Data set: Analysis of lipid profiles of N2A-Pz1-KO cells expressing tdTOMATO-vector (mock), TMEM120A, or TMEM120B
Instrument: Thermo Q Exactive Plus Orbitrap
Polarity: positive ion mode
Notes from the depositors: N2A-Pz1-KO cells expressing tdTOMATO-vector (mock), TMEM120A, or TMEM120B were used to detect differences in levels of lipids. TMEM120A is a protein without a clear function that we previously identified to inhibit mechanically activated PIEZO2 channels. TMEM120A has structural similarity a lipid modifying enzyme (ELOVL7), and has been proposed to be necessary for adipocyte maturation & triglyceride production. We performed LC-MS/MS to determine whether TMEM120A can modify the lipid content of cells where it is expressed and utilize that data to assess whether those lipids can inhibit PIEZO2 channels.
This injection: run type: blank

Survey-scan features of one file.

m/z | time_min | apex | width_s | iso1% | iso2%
486.996 | 22.51 | 3.2e4 | 30 | - | -
405.995 | 22.53 | 1.6e4 | 22 | 29 | -
364.978 | 22.56 | 5.1e4 | 24 | - | -
389.016 | 22.56 | 1.5e4 | 18 | 29 | -
325.023 | 22.57 | 1.7e4 | 21 | - | -
367.070 | 22.57 | 1.6e4 | 17 | 23 | -
345.124 | 22.58 | 4.7e4 | 18 | - | -
446.981 | 22.58 | 1.9e4 | 28 | - | -
383.047 | 22.62 | 3.8e4 | 22 | - | -
406.991 | 22.62 | 1.8e4 | 20 | - | -
324.987 | 22.63 | 2.8e4 | 26 | - | -
303.042 | 22.63 | 2.1e4 | 22 | - | -
347.122 | 22.64 | 1.3e4 | 16 | - | -
440.964 | 22.64 | 4.1e4 | 22 | - | -
522.968 | 22.64 | 2.5e4 | 24 | 26 | -
363.099 | 22.65 | 1.4e4 | 23 | - | -
562.982 | 22.67 | 3.1e4 | 22 | - | -
398.976 | 22.67 | 3.0e4 | 22 | - | -
459.034 | 22.67 | 2.5e4 | 20 | 24 | -
556.966 | 22.67 | 2.1e4 | 20 | - | -
598.953 | 22.67 | 1.4e4 | 19 | - | -
340.971 | 22.67 | 1.3e4 | 42 | - | -
361.065 | 22.68 | 3.2e4 | 21 | - | -
416.987 | 22.68 | 2.3e4 | 21 | - | -
638.969 | 22.68 | 1.5e4 | 19 | 32 | -
321.053 | 22.69 | 1.8e4 | 24 | - | -
353.978 | 22.69 | 1.8e4 | 25 | - | -
320.056 | 22.69 | 1.4e4 | 21 | - | -
419.019 | 22.70 | 1.3e4 | 19 | - | -
660.963 | 22.70 | 2.2e4 | 31 | 23 | -
516.951 | 22.70 | 1.4e4 | 16 | - | -
399.025 | 22.71 | 4.6e4 | 31 | - | -
456.942 | 22.71 | 4.6e4 | 29 | - | -
358.961 | 22.71 | 1.4e4 | 26 | - | -
432.964 | 22.72 | 5.0e4 | 30 | - | -
380.956 | 22.72 | 3.7e4 | 31 | - | -
654.946 | 22.72 | 2.9e4 | 24 | 19 | -
620.948 | 22.72 | 1.5e4 | 40 | - | -
475.011 | 22.73 | 5.0e4 | 27 | - | -
572.943 | 22.73 | 4.1e4 | 25 | - | -
357.938 | 22.73 | 1.9e4 | 34 | - | -
318.025 | 22.74 | 3.3e4 | 32 | 15 | -
374.939 | 22.74 | 2.7e4 | 30 | - | -
497.960 | 22.74 | 2.2e4 | 30 | - | -
321.015 | 22.74 | 1.8e4 | 30 | - | -
579.964 | 22.74 | 1.4e4 | 32 | - | -
532.928 | 22.75 | 1.6e4 | 25 | - | -
514.930 | 22.76 | 1.8e4 | 28 | 32 | 45
335.992 | 22.77 | 1.7e4 | 30 | - | -
474.975 | 22.78 | 2.0e4 | 31 | - | -
614.931 | 22.78 | 1.6e4 | 24 | - | -
392.949 | 22.78 | 1.4e4 | 27 | - | -
538.945 | 22.80 | 3.6e4 | 30 | - | -
336.036 | 22.83 | 1.4e4 | 25 | - | -
